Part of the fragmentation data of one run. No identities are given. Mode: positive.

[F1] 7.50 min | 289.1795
[289.1798, 100]
[231.1382, 75]
[271.1697, 67]
[213.1275, 43]
[149.0965, 37]
[243.1382, 29]
[243.1741, 27]
[173.0966, 27]
[187.1120, 26]
[185.1327, 25]
[201.1276, 23]
[145.1011, 22]
[229.1228, 22]
[157.1014, 20]
[271.1337, 20]
[171.1167, 20]
[229.1596, 18]
[161.0964, 17]
[85.0649, 17]
[133.1013, 17]
[159.1170, 17]
[183.1169, 16]
[119.0857, 15]
[143.0861, 15]
[135.0808, 14]
[215.1075, 14]
[105.0701, 13]
[169.1016, 13]

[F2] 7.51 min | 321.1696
[321.1689, 100]
[303.1588, 49]
[275.1642, 32]
[243.1378, 27]
[261.1490, 27]
[257.1531, 26]
[285.1484, 21]
[145.1014, 21]
[187.1121, 20]
[215.1434, 20]
[215.1076, 19]
[157.1016, 19]
[159.1168, 18]
[173.1327, 18]
[201.0916, 18]
[133.1012, 17]
[201.1280, 17]
[229.1227, 17]
[171.1171, 17]
[289.1435, 16]
[303.1954, 16]
[197.1327, 15]
[173.0961, 15]
[107.0857, 15]
[109.0649, 15]
[143.0855, 15]
[159.0811, 14]
[119.0857, 14]

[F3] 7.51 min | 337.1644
[337.1633, 100]
[319.1542, 41]
[259.1332, 37]
[273.1489, 37]
[171.1171, 34]
[291.1593, 32]
[231.1381, 27]
[217.1233, 26]
[277.1434, 26]
[213.1277, 26]
[121.1013, 24]
[301.1429, 24]
[245.1545, 24]
[159.1174, 23]
[107.0860, 23]
[173.0960, 22]
[319.1906, 22]
[161.0964, 22]
[199.1131, 21]
[133.1012, 21]
[175.1118, 21]
[189.0910, 20]
[157.1013, 20]
[119.0858, 20]
[145.1018, 19]
[245.1172, 19]
[185.0964, 19]
[203.1061, 18]

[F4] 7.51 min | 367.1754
[367.1747, 100]
[349.1630, 47]
[229.1220, 45]
[243.1376, 44]
[275.1278, 43]
[187.1119, 43]
[289.1429, 43]
[271.1328, 40]
[303.1591, 39]
[331.1535, 38]
[107.0855, 37]
[335.1494, 33]
[159.1168, 33]
[173.0959, 33]
[215.1070, 33]
[201.1274, 32]
[349.2015, 32]
[171.1163, 31]
[105.0703, 30]
[183.1167, 30]
[317.1388, 29]
[257.1178, 29]
[247.1332, 28]
[119.0855, 28]
[173.1323, 28]
[133.1016, 28]
[211.1131, 27]
[135.0807, 27]

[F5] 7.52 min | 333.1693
[333.1689, 100]
[315.1588, 41]
[287.1643, 35]
[269.1534, 25]
[227.1431, 21]
[107.0857, 20]
[255.1387, 20]
[213.1276, 18]
[157.1014, 18]
[119.0859, 18]
[273.1487, 17]
[315.1957, 17]
[185.1329, 16]
[171.1167, 16]
[297.1485, 16]
[121.1010, 14]
[199.1115, 14]
[173.0961, 13]
[185.0964, 13]
[133.1011, 13]
[93.0699, 13]
[241.1237, 13]
[187.1121, 13]
[109.1013, 12]
[159.1171, 12]
[81.0702, 12]
[241.1583, 12]
[199.1481, 12]

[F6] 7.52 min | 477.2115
[477.2129, 100]
[95.0857, 21]
[109.0650, 20]
[459.1984, 20]
[119.0857, 19]
[107.0857, 19]
[447.3494, 18]
[145.1014, 17]
[353.1752, 17]
[189.0916, 17]
[121.1014, 17]
[133.1014, 16]
[157.1017, 16]
[109.1014, 15]
[227.1067, 15]
[95.0495, 14]
[81.0701, 14]
[177.0909, 14]
[199.1119, 14]
[339.1590, 14]
[165.0913, 14]
[171.1175, 13]
[161.0967, 9]
[335.1650, 9]
[147.1169, 9]
[135.0803, 9]
[123.0806, 9]
[201.0914, 9]

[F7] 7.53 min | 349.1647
[349.1637, 100]
[331.1907, 35]
[331.1535, 31]
[317.1002, 31]
[303.1590, 30]
[285.1485, 28]
[243.1379, 24]
[271.1327, 24]
[229.1230, 23]
[257.1538, 23]
[81.0700, 23]
[171.1169, 21]
[84.0809, 21]
[119.0855, 20]
[313.1797, 20]
[197.1327, 18]
[289.1435, 18]
[225.1282, 18]
[183.1166, 18]
[107.0854, 17]
[95.0857, 17]
[285.1846, 17]
[159.1168, 17]
[187.1117, 17]
[98.0966, 16]
[313.1431, 16]
[211.1124, 16]
[271.1666, 16]

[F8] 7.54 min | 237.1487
[237.1487, 100]
[123.0805, 38]
[125.0962, 19]
[177.1275, 16]
[145.1013, 10]
[219.1382, 9]
[205.1225, 9]
[113.0597, 8]
[159.1171, 7]
[124.0884, 7]
[135.1169, 7]
[149.1327, 6]
[93.0700, 6]
[163.1120, 5]
[193.1223, 5]
[187.1120, 5]
[97.0649, 5]
[191.1434, 4]
[133.1012, 4]
[121.1012, 3]
[177.0914, 3]
[109.0648, 3]
[107.0856, 3]
[95.0857, 3]
[119.0857, 2]
[161.0964, 2]
[191.1067, 2]
[95.0494, 2]

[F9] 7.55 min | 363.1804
[363.1796, 100]
[345.1697, 43]
[317.1747, 32]
[299.1637, 28]
[257.1539, 23]
[285.1486, 22]
[327.1588, 20]
[119.0854, 17]
[157.1019, 17]
[271.1678, 17]
[303.1592, 17]
[281.1529, 16]
[107.0856, 15]
[243.1383, 15]
[159.0807, 15]
[239.1441, 15]
[225.1279, 14]
[215.1078, 14]
[271.1375, 14]
[197.1325, 14]
[133.1013, 14]
[171.1169, 13]
[135.0800, 13]
[253.1576, 13]
[199.1122, 13]
[109.0650, 12]
[169.1012, 12]
[161.0962, 12]

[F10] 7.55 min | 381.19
[381.1908, 100]
[173.0962, 58]
[303.1593, 52]
[229.1230, 43]
[157.1017, 43]
[257.1537, 42]
[215.1067, 41]
[363.1815, 41]
[107.0857, 40]
[145.1018, 40]
[159.1172, 39]
[243.1378, 39]
[133.1011, 38]
[109.0649, 38]
[303.1227, 36]
[345.1692, 36]
[119.0858, 36]
[331.1542, 35]
[285.1488, 35]
[349.1656, 35]
[131.0856, 35]
[143.0854, 34]
[201.0914, 34]
[135.0803, 33]
[225.1287, 33]
[171.1171, 33]
[197.1332, 33]
[95.0492, 33]

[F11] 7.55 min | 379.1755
[379.1738, 100]
[361.1648, 31]
[301.1431, 30]
[347.1484, 25]
[241.1228, 23]
[319.1539, 22]
[213.1281, 22]
[329.1382, 21]
[171.1171, 21]
[273.1484, 20]
[255.1385, 19]
[227.1072, 19]
[157.1017, 19]
[333.1704, 18]
[343.1539, 18]
[119.0855, 17]
[203.1069, 17]
[315.1584, 17]
[105.0700, 17]
[185.1331, 17]
[259.1341, 17]
[287.1644, 17]
[361.2028, 16]
[185.0966, 16]
[283.1326, 15]
[133.1015, 15]
[199.1118, 15]
[161.0967, 14]

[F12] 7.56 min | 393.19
[393.1908, 100]
[375.1791, 30]
[315.1585, 30]
[329.1746, 25]
[361.1243, 24]
[297.1481, 23]
[357.1687, 22]
[269.1535, 22]
[255.1388, 22]
[199.1120, 20]
[227.1072, 19]
[361.1656, 19]
[333.1698, 19]
[135.0804, 18]
[157.1007, 17]
[343.1546, 17]
[161.0968, 17]
[283.1329, 17]
[273.1490, 17]
[231.1385, 17]
[311.1650, 17]
[301.1426, 17]
[185.0963, 16]
[347.1864, 16]
[171.1172, 16]
[241.1218, 16]
[269.1176, 16]
[203.1068, 16]

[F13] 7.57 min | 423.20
[327.1598, 100]
[359.1860, 94]
[405.1936, 93]
[267.1383, 91]
[157.1012, 90]
[107.0857, 87]
[285.1115, 86]
[215.1086, 86]
[345.1701, 85]
[229.1232, 80]
[387.1809, 76]
[299.1638, 75]
[123.0807, 75]
[95.0492, 75]
[171.1167, 73]
[331.1558, 71]
[313.1428, 70]
[145.1011, 70]
[95.0856, 69]
[177.0912, 68]
[135.0807, 68]
[105.0701, 68]
[173.0963, 67]
[285.1493, 67]
[121.1014, 67]
[239.1063, 66]
[119.0857, 65]
[211.1126, 65]

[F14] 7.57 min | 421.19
[421.1841, 100]
[283.1326, 14]
[403.2203, 14]
[389.1573, 12]
[241.1215, 12]
[325.1430, 12]
[227.1069, 12]
[403.1684, 12]
[343.1544, 11]
[357.1697, 11]
[135.0807, 11]
[133.1016, 11]
[119.0856, 11]
[109.0649, 11]
[121.1014, 11]
[145.1013, 11]
[107.0857, 11]
[187.1121, 10]
[215.1073, 10]
[123.0807, 10]
[105.0702, 9]
[385.1636, 9]
[93.0699, 9]
[159.1171, 9]
[255.1380, 9]
[297.1487, 9]
[121.0649, 9]
[171.1173, 9]

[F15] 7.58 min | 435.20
[417.1873, 100]
[107.0858, 81]
[119.0855, 74]
[109.0650, 70]
[371.1855, 69]
[95.0856, 66]
[311.1632, 64]
[403.1747, 64]
[339.1595, 64]
[357.1709, 64]
[133.1011, 63]
[105.0700, 63]
[297.1484, 62]
[123.0807, 61]
[147.0804, 59]
[375.1798, 57]
[93.0699, 57]
[81.0701, 54]
[121.1013, 53]
[399.1804, 53]
[187.1125, 53]
[157.1018, 50]
[329.1756, 50]
[183.1170, 49]
[171.1170, 49]
[389.1970, 49]
[135.0806, 48]
[143.0859, 47]

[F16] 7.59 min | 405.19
[405.1903, 100]
[387.1806, 26]
[327.1586, 15]
[359.1846, 14]
[299.1642, 14]
[373.1661, 13]
[313.1793, 12]
[119.0855, 12]
[387.2192, 12]
[109.0649, 12]
[133.1013, 11]
[345.1708, 11]
[211.1124, 11]
[93.0699, 11]
[183.1171, 11]
[369.1689, 11]
[145.1011, 11]
[281.1536, 10]
[107.0857, 10]
[135.0804, 10]
[341.1746, 10]
[267.1378, 10]
[95.0857, 9]
[199.1122, 9]
[299.1276, 9]
[159.1172, 9]
[131.0855, 8]
[225.1278, 8]

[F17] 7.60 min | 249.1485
[95.0493, 100]
[249.1487, 46]
[189.1273, 16]
[231.1378, 16]
[111.0806, 15]
[107.0856, 12]
[189.0907, 12]
[203.1432, 11]
[161.0964, 11]
[119.0857, 11]
[175.1122, 9]
[207.1378, 9]
[133.1013, 9]
[145.1016, 9]
[147.0807, 8]
[83.0857, 8]
[143.0859, 8]
[203.1066, 8]
[153.0914, 8]
[175.0759, 8]
[157.1017, 7]
[161.1328, 7]
[147.1171, 7]
[185.1330, 7]
[105.0701, 6]
[93.0699, 6]
[171.1165, 6]
[175.1481, 5]

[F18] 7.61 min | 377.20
[377.1958, 100]
[359.1862, 39]
[341.1757, 27]
[299.1643, 26]
[183.1173, 25]
[145.1015, 24]
[313.1792, 24]
[299.1277, 22]
[285.1483, 20]
[239.1443, 19]
[211.1124, 19]
[271.1328, 19]
[331.1538, 19]
[331.1911, 19]
[345.1705, 18]
[317.1713, 18]
[173.0958, 18]
[253.1220, 18]
[119.0855, 18]
[157.1013, 18]
[225.1281, 17]
[229.1219, 17]
[317.1416, 17]
[281.1540, 17]
[107.0853, 16]
[359.1474, 16]
[105.0699, 16]
[197.1327, 16]

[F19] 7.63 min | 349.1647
[349.1632, 100]
[331.1908, 37]
[331.1534, 29]
[229.1224, 24]
[271.1329, 21]
[313.1795, 21]
[303.1587, 20]
[183.1167, 20]
[243.1382, 20]
[285.1480, 19]
[285.1843, 19]
[157.1011, 19]
[173.0964, 18]
[257.1540, 18]
[271.1678, 17]
[119.0857, 17]
[187.1116, 17]
[107.0857, 17]
[193.0859, 17]
[133.1013, 17]
[225.1276, 16]
[171.1173, 16]
[145.1013, 16]
[147.0809, 15]
[105.0700, 14]
[161.0959, 14]
[173.1326, 14]
[185.1326, 13]

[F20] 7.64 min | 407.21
[407.2077, 100]
[389.2008, 53]
[329.1388, 48]
[375.1436, 45]
[241.1228, 45]
[343.1911, 42]
[157.1017, 39]
[297.1476, 38]
[297.1115, 37]
[371.1856, 37]
[227.1067, 37]
[159.0809, 36]
[213.1273, 36]
[119.0857, 36]
[255.1388, 35]
[301.1431, 35]
[107.0857, 35]
[105.0703, 34]
[347.1483, 34]
[269.1531, 34]
[269.1173, 31]
[145.1013, 31]
[361.1656, 30]
[389.1584, 30]
[229.1228, 29]
[199.1114, 29]
[343.1536, 29]
[171.1172, 29]

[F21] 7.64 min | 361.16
[361.1631, 100]
[343.1915, 20]
[343.1539, 19]
[297.1483, 14]
[255.1381, 14]
[301.1432, 13]
[269.1539, 12]
[315.1580, 11]
[119.0854, 10]
[199.1117, 10]
[325.1797, 10]
[145.1015, 10]
[227.1069, 10]
[241.1229, 9]
[283.1327, 9]
[329.1387, 9]
[283.1669, 9]
[171.1164, 9]
[157.1014, 9]
[109.0648, 9]
[173.0963, 8]
[227.1437, 8]
[107.0856, 8]
[93.0700, 8]
[95.0856, 8]
[301.1790, 8]
[195.1169, 8]
[213.1275, 8]

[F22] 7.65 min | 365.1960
[365.1964, 100]
[347.1867, 69]
[171.1170, 54]
[119.0857, 49]
[301.1796, 48]
[287.1643, 46]
[329.1748, 46]
[133.1012, 44]
[287.1282, 44]
[273.1486, 42]
[199.1116, 40]
[145.1012, 39]
[157.1017, 39]
[245.1176, 39]
[283.1691, 38]
[333.1329, 38]
[159.1171, 37]
[255.1377, 37]
[105.0700, 36]
[217.1231, 35]
[107.0855, 35]
[305.1747, 34]
[319.1910, 34]
[161.0963, 34]
[273.1795, 33]
[241.1584, 33]
[241.1231, 33]
[347.1488, 33]

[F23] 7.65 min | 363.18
[363.1797, 100]
[345.1702, 42]
[317.1746, 32]
[285.1486, 31]
[299.1638, 30]
[327.1584, 25]
[303.1586, 22]
[257.1529, 21]
[243.1383, 19]
[331.1530, 18]
[239.1440, 17]
[225.1284, 17]
[271.1678, 17]
[271.1331, 17]
[95.0855, 16]
[145.1016, 16]
[183.1167, 16]
[107.0853, 16]
[171.1167, 15]
[159.1173, 15]
[119.0853, 14]
[133.1012, 14]
[83.0493, 14]
[197.1330, 14]
[157.1020, 14]
[229.1230, 13]
[135.0809, 13]
[313.1438, 13]

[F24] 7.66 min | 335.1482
[335.1466, 100]
[317.1746, 27]
[271.1690, 20]
[257.1541, 19]
[289.1793, 17]
[229.1225, 15]
[299.1633, 15]
[215.1072, 15]
[159.1171, 13]
[275.1279, 13]
[157.1016, 13]
[145.1013, 13]
[107.0856, 13]
[303.1586, 13]
[257.1168, 13]
[119.0857, 12]
[317.1375, 12]
[173.0967, 11]
[185.1329, 11]
[171.1170, 11]
[289.1423, 11]
[133.1012, 11]
[169.1009, 11]
[215.1431, 11]
[105.0700, 11]
[81.0700, 11]
[243.1395, 11]
[93.0700, 11]

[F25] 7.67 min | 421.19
[421.1839, 100]
[389.1574, 12]
[403.1693, 11]
[107.0857, 11]
[133.1010, 11]
[283.1324, 10]
[255.1385, 10]
[343.1552, 10]
[93.0700, 10]
[119.0857, 10]
[105.0702, 10]
[95.0856, 9]
[121.1014, 9]
[199.1120, 8]
[183.1174, 8]
[123.0806, 8]
[171.1171, 8]
[109.0649, 8]
[145.1013, 8]
[403.2139, 8]
[241.1223, 8]
[269.1533, 8]
[371.1490, 8]
[161.0964, 7]
[157.1016, 7]
[135.0803, 7]
[311.1638, 7]
[389.2777, 7]

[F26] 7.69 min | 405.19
[405.1899, 100]
[387.1757, 16]
[327.1595, 14]
[281.1541, 12]
[133.1013, 12]
[119.0859, 12]
[309.1475, 12]
[341.1748, 12]
[373.1650, 11]
[355.1541, 11]
[369.1702, 10]
[359.1862, 10]
[267.1378, 10]
[197.1326, 10]
[157.1014, 10]
[183.1169, 10]
[295.1701, 9]
[239.1436, 9]
[171.1173, 9]
[109.0652, 9]
[387.2181, 9]
[81.0702, 9]
[211.1121, 9]
[105.0701, 9]
[345.1701, 9]
[299.1647, 9]
[285.1488, 9]
[95.0492, 8]

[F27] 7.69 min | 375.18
[375.1806, 100]
[357.1711, 21]
[297.1494, 14]
[311.1643, 13]
[119.0857, 12]
[315.1597, 12]
[283.1701, 11]
[343.1559, 11]
[237.1282, 10]
[145.1019, 10]
[357.2083, 10]
[329.1762, 10]
[171.1177, 10]
[255.1395, 10]
[95.0496, 10]
[121.0654, 10]
[157.1017, 9]
[135.0807, 9]
[169.1020, 9]
[107.0859, 9]
[223.1492, 9]
[199.1131, 9]
[209.1334, 8]
[173.0969, 8]
[143.0864, 8]
[109.0655, 8]
[201.0916, 8]
[211.1129, 8]

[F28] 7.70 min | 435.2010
[417.1894, 100]
[107.0855, 88]
[81.0701, 77]
[95.0855, 65]
[145.1012, 65]
[133.1012, 63]
[403.1747, 62]
[135.0805, 60]
[311.1636, 60]
[173.0963, 59]
[109.0647, 59]
[339.1578, 56]
[399.1786, 56]
[119.0859, 55]
[187.1119, 55]
[161.0963, 55]
[357.1693, 53]
[83.0493, 52]
[95.0494, 52]
[123.0804, 51]
[171.1172, 49]
[385.1649, 48]
[149.0965, 47]
[93.0701, 47]
[215.1065, 47]
[105.0699, 46]
[159.1170, 45]
[159.0809, 45]

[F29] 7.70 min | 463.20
[463.1971, 100]
[107.0860, 12]
[447.3504, 11]
[121.1018, 11]
[431.1696, 9]
[95.0497, 8]
[169.1025, 8]
[95.0860, 8]
[135.0811, 8]
[427.2129, 8]
[105.0705, 8]
[119.0862, 8]
[157.1015, 8]
[177.0914, 8]
[109.0655, 8]
[145.1015, 7]
[133.1017, 7]
[229.1239, 7]
[93.0701, 7]
[161.0968, 7]
[81.0702, 7]
[215.1080, 7]
[187.1129, 7]
[339.1604, 7]
[385.2065, 4]
[185.0973, 4]
[159.1181, 4]
[207.1183, 4]

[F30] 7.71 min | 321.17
[321.1688, 100]
[303.1585, 39]
[275.1642, 30]
[257.1541, 29]
[243.1382, 25]
[261.1486, 22]
[285.1487, 21]
[201.1277, 18]
[173.0966, 18]
[215.1074, 17]
[119.0859, 16]
[161.0966, 15]
[107.0858, 15]
[303.1960, 15]
[171.1175, 15]
[175.1125, 15]
[173.1328, 15]
[187.1117, 14]
[121.1013, 14]
[201.0911, 14]
[159.1174, 14]
[157.1013, 14]
[215.1435, 13]
[197.1323, 13]
[133.1016, 12]
[243.1019, 12]
[149.0964, 12]
[105.0699, 12]

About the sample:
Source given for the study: environmental samples
Acquired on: Q Exactive
Extract: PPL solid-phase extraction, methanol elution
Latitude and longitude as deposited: 34.85 N, 121.49 W
Material: seawater dissolved organic matter
Method: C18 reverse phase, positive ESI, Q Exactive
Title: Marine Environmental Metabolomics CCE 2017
